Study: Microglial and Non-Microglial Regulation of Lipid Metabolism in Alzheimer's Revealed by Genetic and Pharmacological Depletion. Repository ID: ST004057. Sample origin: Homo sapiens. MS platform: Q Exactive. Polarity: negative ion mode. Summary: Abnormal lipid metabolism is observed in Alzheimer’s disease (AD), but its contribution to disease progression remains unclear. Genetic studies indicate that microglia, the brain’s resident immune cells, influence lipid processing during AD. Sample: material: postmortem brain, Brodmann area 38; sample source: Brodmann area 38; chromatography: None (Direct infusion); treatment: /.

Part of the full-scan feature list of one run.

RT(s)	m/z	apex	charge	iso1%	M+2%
214	889.554	2.2e4	-	-	-
214	560.585	2.2e4	-	-	-
214	782.490	2.2e4	-	-	-
214	740.509	2.1e4	-	-	-
214	862.646	2.1e4	-	-	-
214	777.519	2.1e4	-	-	-
214	745.551	2.1e4	-	-	-
214	861.634	2.0e4	-	-	-
214	744.429	1.8e4	-	-	-
214	741.936	1.7e4	-	-	-
214	768.507	1.7e4	-	-	-
214	854.511	1.6e4	-	-	-
215	786.559	3.4e4	-	-	-
215	698.464	2.4e4	-	-	-
215	630.535	1.9e4	-	-	-
215	848.500	1.7e4	-	-	-
215	751.521	1.6e4	-	-	-
215	793.528	1.4e4	-	-	-
215	798.528	3.0e4	-	-	-
215	781.514	2.3e4	-	-	-
215	748.494	1.9e4	-	-	-
216	591.946	1.7e4	-	-	-
217	859.926	1.7e4	-	-	-
220	678.459	3.5e4	-	-	-
220	691.938	3.4e4	-	-	-
220	843.587	3.3e4	-	-	-
220	812.573	3.2e4	-	-	-
220	792.539	3.2e4	-	-	-
220	724.444	2.7e4	-	-	-
220	728.554	2.5e4	-	-	-
220	820.556	2.5e4	-	-	-
220	818.575	2.4e4	-	-	-
220	810.558	2.4e4	-	-	-
220	994.469	2.2e4	-	-	-
220	804.948	2.2e4	-	-	-
220	811.562	2.2e4	-	-	-
220	723.490	2.1e4	-	-	-
220	586.309	2.0e4	-	-	-
220	876.423	1.9e4	-	-	-
220	982.514	1.9e4	-	-	-
220	594.957	1.7e4	-	-	-
220	651.401	1.7e4	-	-	-
221	741.935	2.4e4	-	-	-
221	768.540	2.2e4	-	-	-
221	665.434	1.9e4	-	-	-
221	698.464	1.8e4	-	-	-
221	601.492	1.7e4	-	-	-
221	870.615	1.6e4	-	-	-
223	904.645	2.6e4	-	-	-
223	608.947	4.0e4	-	-	-
223	560.449	3.7e4	-	-	-
223	780.524	3.6e4	-	-	-
223	714.492	3.3e4	-	-	-
223	699.472	3.3e4	2	96	-
223	910.930	2.7e4	-	-	-
223	684.938	2.1e4	-	-	-
223	841.925	1.9e4	-	-	-
224	792.547	5.1e4	-	-	-
224	722.508	5.0e4	1	60	-
224	942.918	5.0e4	-	-	-
224	958.913	4.4e4	-	-	-
224	821.510	4.3e4	3	75	-
224	806.490	4.1e4	-	-	-
224	851.556	4.0e4	-	-	-
224	819.511	4.0e4	-	-	-
224	587.497	3.8e4	-	-	-
224	792.524	3.5e4	-	-	-
224	678.459	3.2e4	-	-	-
224	591.946	3.1e4	-	-	-
224	634.943	3.0e4	-	-	-
224	629.541	3.0e4	-	-	-
224	604.358	2.6e4	-	-	-
224	826.427	2.4e4	-	-	-
224	562.515	2.4e4	-	-	-
224	678.902	2.4e4	-	-	-
224	791.550	2.4e4	-	-	-
224	843.427	2.3e4	-	-	-
224	698.966	2.3e4	-	-	-
224	617.868	2.2e4	-	-	-
224	963.481	2.2e4	-	-	-
224	658.944	2.2e4	-	-	-
224	760.435	2.1e4	-	-	-
224	563.499	2.0e4	-	-	-
224	588.488	1.9e4	-	-	-
224	780.944	1.9e4	-	-	-
224	900.512	1.7e4	-	-	-
224	565.534	1.7e4	-	-	-
225	720.512	5.5e4	-	-	-
225	759.934	5.3e4	-	-	-
225	606.374	5.2e4	-	-	-
225	816.526	5.1e4	-	-	-
225	566.437	4.9e4	-	-	-
225	567.945	4.4e4	-	-	-
225	738.954	4.2e4	-	-	-
225	681.467	4.1e4	-	-	-
225	822.574	4.1e4	-	-	-
225	751.501	4.0e4	-	-	-
225	760.481	3.9e4	2	94	-
225	782.528	3.8e4	-	-	-
225	860.535	3.8e4	-	-	-
225	844.557	3.5e4	-	-	-
225	593.445	3.4e4	-	-	-
225	660.547	3.4e4	-	-	-
225	567.431	3.4e4	-	-	-
225	915.489	3.2e4	-	-	-
225	821.546	3.0e4	-	-	-
225	676.437	2.9e4	-	-	-
225	856.923	2.9e4	-	-	-
225	754.532	2.6e4	-	-	-
225	872.834	2.6e4	-	-	-
225	941.914	2.4e4	-	-	-
225	823.560	1.9e4	-	-	-
225	620.860	1.8e4	-	-	-
225	762.514	1.8e4	-	-	-
225	810.433	1.7e4	-	-	-
225	744.947	1.4e4	-	-	-
225	747.472	5.3e4	-	-	-
225	981.511	5.3e4	-	-	-
225	794.526	4.9e4	-	-	-
225	594.876	4.7e4	1	48	-
225	592.358	3.2e4	-	-	-
225	605.868	3.0e4	-	-	-
225	804.548	2.9e4	-	-	-
225	726.434	2.6e4	-	-	-
225	826.552	2.5e4	-	-	-
225	872.530	2.4e4	-	-	-
225	990.916	2.4e4	1	90	-
225	728.899	2.3e4	-	-	-
225	905.650	2.2e4	-	-	-
225	926.418	2.1e4	-	-	-
225	616.357	1.9e4	-	-	-
225	756.930	1.8e4	-	-	-
225	684.581	1.8e4	-	-	-
225	934.522	1.8e4	-	-	-
225	891.918	1.8e4	-	-	-
225	768.950	1.7e4	-	-	-
229	834.563	3.5e4	-	-	-
229	748.494	2.5e4	-	-	-
229	782.491	2.3e4	-	-	-
229	902.596	2.2e4	-	-	-
229	745.551	1.9e4	-	-	-
229	915.635	1.8e4	-	-	-
229	560.956	1.4e4	-	-	-
229	753.556	2.0e4	-	-	-
229	880.526	1.9e4	-	-	-
229	927.929	1.9e4	-	-	-
230	889.573	2.4e4	-	-	-
230	954.834	1.9e4	-	-	-
231	678.459	3.8e4	-	-	-
231	718.460	2.7e4	-	-	-
231	678.902	2.7e4	-	-	-
231	767.513	2.5e4	-	-	-
231	751.521	2.2e4	-	-	-
231	779.535	2.0e4	-	-	-
231	792.509	1.6e4	-	-	-
232	792.547	5.2e4	-	-	-
232	604.358	4.1e4	-	-	-
232	595.883	2.7e4	-	-	-
232	756.930	2.6e4	-	-	-
232	787.562	2.5e4	-	-	-
232	827.513	2.5e4	-	-	-
232	869.547	2.4e4	-	-	-
232	963.482	2.4e4	-	-	-
232	588.489	2.4e4	-	-	-
232	902.945	2.1e4	-	-	-
232	996.932	2.1e4	-	-	-
232	893.424	2.0e4	-	-	-
232	994.469	2.0e4	-	-	-
232	657.528	1.9e4	-	-	-
232	683.465	1.9e4	-	-	-
232	714.393	1.9e4	-	-	-
232	661.541	1.9e4	-	-	-
232	750.930	1.9e4	-	-	-
232	603.266	1.7e4	-	-	-
232	991.909	2.6e4	-	-	-
232	594.958	2.4e4	-	-	-
232	934.653	2.3e4	-	-	-
232	850.923	2.1e4	-	-	-
232	891.919	1.7e4	-	-	-
232	752.506	1.6e4	-	-	-
232	861.634	1.6e4	-	-	-
233	592.860	2.2e4	-	-	-
233	574.952	1.7e4	-	-	-
233	918.654	1.7e4	-	-	-
234	664.413	1.9e4	-	-	-
234	842.541	1.9e4	-	-	-
234	665.434	1.5e4	-	-	-
234	845.639	1.6e4	-	-	-
235	817.496	1.7e4	-	-	-
235	780.944	1.7e4	-	-	-
235	700.479	1.6e4	-	-	-
236	575.951	2.9e4	-	-	-
236	682.471	2.8e4	-	-	-
236	847.638	2.3e4	-	-	-
236	823.576	2.1e4	-	-	-
237	854.511	2.6e4	-	-	-
237	878.489	2.2e4	-	-	-
238	841.494	1.6e4	-	-	-
239	811.562	2.6e4	-	-	-
239	915.635	2.2e4	-	-	-
